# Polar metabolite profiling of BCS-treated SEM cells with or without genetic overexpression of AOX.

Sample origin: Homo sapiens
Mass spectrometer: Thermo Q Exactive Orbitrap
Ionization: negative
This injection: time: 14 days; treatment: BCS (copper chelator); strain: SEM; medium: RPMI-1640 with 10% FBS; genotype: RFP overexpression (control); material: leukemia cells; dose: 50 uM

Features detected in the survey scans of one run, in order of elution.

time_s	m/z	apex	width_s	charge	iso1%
186	490.881	9.9e5	38	1	18
186	148.988	3.3e5	18	-	-
186	415.007	1.9e5	22	1	24
186	399.943	1.7e5	21	-	-
186	199.982	1.6e5	20	-	-
186	153.991	1.6e5	12	-	-
186	222.970	1.5e5	12	-	-
186	522.994	1.5e5	20	-	-
186	742.954	1.2e5	11	-	-
186	122.033	1.2e5	23	-	-
186	169.098	1.2e5	17	-	-
186	577.123	1.2e5	28	-	-
186	348.978	1.0e5	15	2	40
186	129.030	9.7e4	78	-	-
186	199.961	7.9e4	9	-	-
187	122.002	5.2e5	79	-	-
187	185.112	1.7e5	30	-	-
187	156.959	1.4e5	9	-	-
187	254.013	1.1e5	23	-	-
187	96.977	9.5e4	8	-	-
187	371.017	7.7e4	17	-	-
187	254.067	7.6e4	17	-	-
187	499.968	5.9e4	9	-	-
189	110.991	4.6e5	11	-	-
189	298.003	2.2e5	18	1	23
189	145.014	9.3e4	15	-	-
189	93.001	5.9e4	6	-	-
190	89.027	8.8e4	6	-	-
190	106.995	7.1e4	9	-	-
192	383.966	8.1e5	27	1	19
192	186.114	2.6e5	35	-	-
192	480.891	1.8e5	21	-	-
192	292.974	1.6e5	12	-	-
192	115.004	1.0e5	12	-	-
192	137.997	8.8e4	54	-	-
192	159.066	7.9e4	9	-	-
192	279.233	6.9e4	6	-	-
193	257.030	7.5e4	5	-	-
193	123.986	2.6e5	45	-	-
193	135.945	1.6e5	93	-	-
193	299.044	8.7e4	18	-	-
193	369.969	6.8e4	26	-	-
195	128.035	3.2e5	97	-	-
195	149.009	1.2e5	33	-	-
195	117.056	9.8e4	15	-	-
195	241.144	7.5e4	4	-	-
195	324.976	6.6e4	14	-	-
195	100.985	6.5e4	15	-	-
196	287.997	4.0e5	18	-	-
196	204.981	3.1e5	15	-	-
196	151.999	2.8e5	9	-	-
196	183.983	1.6e5	16	-	-
196	92.022	1.6e5	19	-	-
196	194.987	1.1e5	11	-	-
196	139.999	1.0e5	6	-	-
196	238.977	8.1e4	4	-	-
196	411.179	7.5e4	10	-	-
198	458.857	7.9e4	24	-	-
198	322.980	6.0e5	23	-	-
198	204.976	2.4e5	12	-	-
198	337.980	1.7e5	15	-	-
198	908.839	1.1e5	7	-	-
198	167.010	1.1e5	6	-	-
198	334.998	7.8e4	3	-	-
198	246.989	6.1e4	9	-	-
199	122.007	5.2e5	25	-	-
199	186.004	4.7e5	15	-	-
199	212.973	3.0e5	15	-	-
199	95.980	1.6e5	97	-	-
199	584.909	1.4e5	12	-	-
199	322.969	1.1e5	12	-	-
199	225.981	1.1e5	6	-	-
199	672.910	9.8e4	18	-	-
201	178.985	3.7e5	10	-	-
201	161.009	2.9e5	16	-	-
201	153.988	2.3e5	7	-	-
201	71.014	2.0e5	24	-	-
201	383.976	1.6e5	15	-	-
201	94.996	1.5e5	10	-	-
201	173.009	1.3e5	9	-	-
201	129.030	1.0e5	7	-	-
201	289.001	8.2e4	7	-	-
201	450.915	7.4e4	3	-	-
201	303.974	7.2e4	10	-	-
201	340.203	5.9e4	4	-	-
202	462.901	2.9e5	34	-	-
202	411.005	1.2e5	16	-	-
202	135.030	7.7e5	25	-	-
202	165.992	5.1e5	75	-	-
202	552.934	2.7e5	10	-	-
202	182.975	1.6e5	13	-	-
202	149.991	1.5e5	57	-	-
202	399.004	1.5e5	13	-	-
202	277.975	1.1e5	13	-	-
202	150.998	1.0e5	19	-	-
202	230.994	9.2e4	9	-	-
202	288.014	7.6e4	9	-	-
204	85.029	4.6e5	27	-	-
204	106.995	1.9e5	4	-	-
204	224.986	1.6e5	4	-	-
204	149.042	1.4e5	22	-	-
204	149.009	1.1e5	6	-	-
204	154.996	9.4e4	6	-	-
205	147.030	3.3e5	112	-	-
205	367.980	2.7e5	15	-	-
205	209.003	2.7e5	49	-	-
205	76.970	2.7e5	31	-	-
205	135.002	1.7e5	71	-	-
205	171.066	1.6e5	6	-	-
205	135.971	1.5e5	12	-	-
205	212.002	9.4e4	6	-	-
205	463.904	6.9e4	18	-	-
207	458.842	1.1e5	22	-	-
207	876.869	5.0e5	18	-	-
207	886.858	3.1e5	16	-	-
207	153.988	2.9e5	6	-	-
207	94.996	2.3e5	7	-	-
207	155.988	1.6e5	13	-	-
207	127.967	1.6e5	6	-	-
208	368.974	2.2e5	31	-	-
208	371.066	1.6e5	24	-	-
208	464.893	6.8e4	13	-	-
210	151.963	1.0e6	38	-	-
210	260.923	5.8e5	25	-	-
210	178.984	4.3e5	22	-	-
210	149.993	2.7e5	6	-	-
210	179.056	2.1e5	10	-	-
210	277.145	1.9e5	5	-	-
210	157.087	1.6e5	9	-	-
210	347.026	1.5e5	19	-	-
210	145.051	1.3e5	6	-	-
210	248.080	7.9e4	9	-	-
211	520.962	1.8e5	10	-	-
211	255.219	6.3e4	9	-	-
211	136.994	1.2e6	32	1	9
211	167.988	1.2e6	49	-	-
211	195.004	6.2e5	78	-	-
211	855.890	4.9e5	19	-	-
211	179.991	4.2e5	7	-	-
211	184.952	3.1e5	6	-	-
211	139.989	3.0e5	6	-	-
211	877.871	2.0e5	16	-	-
211	261.149	1.7e5	9	-	-
211	167.958	1.6e5	13	-	-
211	404.930	1.5e5	15	-	-
211	240.996	1.0e5	10	-	-
212	426.891	7.9e5	17	-	-
212	442.933	3.6e5	4	-	-
212	427.016	3.2e5	7	-	-
212	448.920	3.2e5	20	-	-
212	379.007	3.1e5	7	-	-
212	295.963	1.8e5	12	-	-
212	398.995	1.5e5	31	-	-
213	392.986	2.6e5	16	-	-
213	108.994	2.2e5	10	-	-
213	230.962	1.7e5	13	-	-
213	400.948	1.2e5	7	-	-
214	427.177	2.8e5	5	-	-
214	152.971	1.3e6	43	-	-
214	854.888	1.2e6	21	-	-
214	430.930	1.1e6	41	-	-
214	168.966	5.3e5	34	-	-
214	87.009	1.7e5	25	-	-
214	268.046	1.2e5	11	-	-
216	216.933	4.9e5	30	-	-
216	94.996	4.7e5	7	-	-
216	139.963	4.5e5	24	-	-
216	275.987	4.5e5	13	-	-
216	856.885	4.4e5	18	-	-
216	844.897	4.1e5	12	-	-
216	106.995	3.9e5	6	-	-
216	184.969	3.6e5	7	-	-
216	106.736	3.4e5	26	-	-
216	276.980	3.2e5	25	-	-
216	83.014	2.9e5	13	-	-
216	143.071	2.3e5	7	-	-
217	426.877	8.6e5	22	-	-
217	139.989	1.2e6	6	-	-
217	426.907	1.1e6	35	-	-
217	153.007	8.8e5	32	-	-
217	414.937	4.5e5	7	-	-
217	141.955	3.6e5	22	-	-
217	275.013	2.3e5	3	-	-
217	126.986	2.2e5	6	-	-
217	178.929	2.1e5	7	-	-
218	426.998	8.2e5	32	-	-
218	340.953	6.7e5	28	-	-
218	395.186	2.8e5	6	-	-
218	308.960	1.7e5	12	-	-
219	111.009	1.2e6	44	-	-
219	120.009	5.2e5	76	-	-
219	122.995	5.2e5	6	-	-
219	113.960	3.6e5	13	-	-
219	152.939	2.3e5	9	-	-
219	262.962	1.3e5	9	-	-
220	101.024	7.4e5	15	-	-
220	825.912	4.2e5	9	-	-
220	73.029	3.4e5	12	-	-
220	184.894	2.2e5	10	-	-
221	294.960	1.2e6	43	-	-
222	114.968	1.2e6	50	-	-
222	99.009	8.5e5	22	-	-
222	153.988	6.5e5	12	-	-
222	427.165	3.9e5	10	-	-
222	144.959	3.0e5	15	-	-
222	293.952	2.4e5	10	-	-
223	106.996	7.7e5	7	-	-
223	127.971	6.3e5	21	-	-
223	231.954	3.5e5	3	-	-
223	335.947	2.3e5	15	-	-
224	230.946	1.2e6	40	-	-
224	191.020	8.4e5	35	-	-
224	290.957	3.1e5	15	-	-
226	257.867	1.2e6	12	-	-
226	94.996	1.1e6	6	-	-
226	152.984	9.2e5	10	-	-
226	200.956	8.2e5	16	-	-
226	136.004	8.2e5	41	-	-
226	416.946	6.1e5	12	-	-
226	302.966	5.5e5	10	-	-
226	291.949	4.5e5	9	-	-
226	87.996	3.9e5	9	-	-
226	353.974	3.2e5	6	-	-
227	153.988	1.0e6	6	-	-
227	128.964	1.0e6	46	-	-
227	824.910	9.5e5	16	-	-
227	278.983	5.5e5	13	-	-
227	122.007	5.3e5	7	-	-
229	394.745	9.7e5	5	-	-
229	352.980	3.9e5	10	-	-
230	293.967	1.3e6	47	-	-
230	87.996	7.1e5	10	-	-
230	229.954	6.9e5	26	-	-
232	152.983	1.1e6	6	-	-
232	258.025	6.4e5	8	-	-
233	185.960	1.3e6	48	-	-
233	189.991	5.2e5	9	-	-
233	89.024	5.0e5	6	-	-
233	275.013	3.5e5	7	-	-
234	586.993	6.4e5	17	-	-
235	212.017	1.1e6	15	-	-
235	151.993	6.3e5	9	-	-
236	258.098	1.3e6	15	-	-
236	155.976	1.2e6	18	-	-
238	205.974	9.9e5	22	-	-
238	206.990	8.2e5	10	-	-
238	263.974	4.8e5	10	-	-
239	243.988	4.6e5	12	-	-
239	82.996	8.5e5	19	-	-
239	246.985	7.2e5	10	-	-
239	340.954	6.0e5	10	-	-
240	395.159	1.1e6	6	-	-
240	307.022	9.0e5	16	-	-
240	258.084	8.5e5	6	-	-
240	306.843	4.9e5	13	-	-
241	87.996	1.3e6	7	-	-
241	140.990	6.1e5	12	-	-
242	154.996	1.1e6	19	-	-
242	228.008	1.0e6	21	-	-
242	164.017	1.0e6	21	-	-
244	138.991	1.1e6	10	-	-
244	88.107	8.3e5	9	-	-
245	812.923	1.4e6	31	-	-
245	257.864	1.2e6	14	-	-
245	283.987	9.5e5	6	-	-
245	618.958	7.5e5	30	-	-
246	303.957	5.0e5	6	-	-
247	202.987	1.2e6	7	-	-
247	260.969	1.1e6	6	-	-
247	394.741	8.5e5	8	-	-
248	395.914	1.1e6	16	-	-
248	353.974	1.3e6	4	-	-
248	154.993	1.2e6	9	-	-
248	207.982	8.0e5	6	-	-
248	258.875	6.1e5	7	-	-
249	200.013	9.7e5	19	-	-
251	235.977	1.1e6	32	-	-
251	586.991	1.1e6	8	-	-
251	150.990	1.0e6	9	-	-
251	212.018	1.0e6	9	-	-
251	259.095	6.6e5	6	-	-
252	229.016	9.9e5	23	-	-
252	197.480	9.1e5	6	-	-
252	229.999	7.8e5	18	-	-
254	352.981	1.2e6	28	-	-
254	353.974	1.2e6	13	-	-
254	307.128	7.9e5	12	-	-
254	263.973	6.1e5	13	-	-
255	152.982	9.7e5	6	-	-
257	188.984	1.0e6	6	-	-
257	200.013	9.7e5	6	-	-
258	261.219	6.0e5	9	-	-
258	594.978	1.3e6	35	-	-
258	823.916	1.2e6	7	-	-
260	155.976	1.3e6	6	-	-
260	180.988	1.0e6	10	-	-
260	141.985	9.7e5	7	-	-
260	586.992	9.0e5	5	-	-
261	199.990	6.4e5	7	-	-
262	261.010	3.1e5	6	-	-
263	138.942	8.8e5	13	-	-
263	306.842	6.5e5	6	-	-
264	293.967	1.2e6	4	-	-
264	167.005	1.1e6	9	-	-
264	246.985	9.0e5	16	-	-
264	283.263	6.8e5	6	-	-
266	307.129	8.6e5	6	-	-
268	168.045	1.4e6	29	-	-
268	205.974	1.4e6	7	-	-
270	154.993	1.1e6	6	-	-
271	350.953	6.3e5	7	-	-
271	262.983	1.4e6	7	-	-
271	167.988	1.2e6	12	-	-
274	260.013	8.7e5	12	-	-
274	88.107	1.3e6	20	-	-
274	353.974	1.1e6	16	-	-
274	286.971	9.0e5	6	-	-
276	176.984	1.1e6	16	-	-
276	246.985	1.1e6	13	-	-
276	263.973	8.8e5	9	-	-
277	139.029	1.0e6	15	-	-
278	257.938	1.4e6	11	-	-
280	350.953	7.3e5	7	-	-
280	243.985	1.2e6	15	-	-
282	247.977	9.9e5	6	-	-
283	243.988	1.2e6	29	-	-
283	259.955	7.3e5	13	-	-
285	258.025	1.4e6	41	-	-
285	241.974	1.1e6	6	-	-
285	167.005	1.0e6	7	-	-
286	154.996	1.4e6	16	-	-
286	229.999	9.7e5	12	-	-
287	179.995	1.0e6	9	-	-
289	257.878	1.4e6	7	-	-
290	228.997	1.2e6	19	-	-
292	175.982	9.1e5	7	-	-
293	229.016	1.4e6	19	-	-
293	263.972	1.0e6	10	-	-
295	260.013	9.9e5	6	-	-
296	307.128	1.0e6	11	-	-
298	214.995	1.4e6	12	-	-
298	259.872	6.6e5	4	-	-
299	78.905	1.3e6	92	-	-
299	243.985	1.3e6	20	-	-
300	303.957	7.4e5	19	-	-
301	275.012	1.2e6	15	-	-
302	396.180	1.1e6	6	-	-
304	152.984	1.3e6	6	-	-
305	394.742	1.3e6	7	-	-
308	263.974	7.3e5	7	-	-
309	305.978	1.1e6	7	-	-
309	259.095	9.4e5	6	-	-
309	246.985	8.6e5	11	-	-
311	167.988	1.3e6	13	-	-
311	108.003	1.2e6	9	-	-
311	138.943	1.2e6	22	-	-
312	138.968	1.3e6	16	-	-
312	306.842	1.2e6	16	-	-
312	191.019	1.0e6	6	-	-
314	76.748	7.2e5	6	-	-
315	243.989	1.3e6	13	-	-
316	260.013	9.2e5	12	-	-
317	229.016	1.0e6	6	-	-
323	108.003	1.4e6	13	-	-
323	241.974	1.4e6	6	-	-
324	243.989	9.5e5	18	-	-
326	399.960	1.1e6	7	-	-
326	229.999	9.6e5	6	-	-
326	76.748	8.1e5	6	-	-
327	396.909	9.8e5	9	-	-
328	258.026	1.4e6	22	-	-
331	396.175	9.3e5	9	-	-
333	350.953	8.3e5	15	-	-
333	188.984	1.3e6	6	-	-
333	108.003	1.3e6	13	-	-
333	112.987	1.2e6	6	-	-
333	138.942	1.2e6	6	-	-
334	88.218	9.6e5	6	-	-
336	200.013	1.4e6	7	-	-
337	258.100	1.4e6	6	-	-
337	246.985	7.5e5	5	-	-
338	395.189	1.4e6	9	-	-
339	382.965	1.1e6	7	-	-
339	306.842	8.1e5	3	-	-
339	350.008	7.4e5	3	-	-
340	395.051	8.2e5	6	-	-
340	593.982	7.1e5	9	-	-
340	291.974	6.2e5	3	-	-
342	367.007	1.3e6	67	-	-
342	168.008	4.7e5	19	-	-
343	182.999	8.4e5	16	-	-
343	152.985	5.1e5	6	-	-
343	248.973	5.1e5	151	-	-
343	246.023	4.8e5	61	-	-
343	294.993	3.4e5	12	-	-
343	458.903	3.3e5	5	-	-
343	325.185	3.0e5	17	-	-
345	293.176	5.3e5	59	-	-
345	348.996	3.2e5	12	-	-
345	321.001	3.0e5	4	-	-
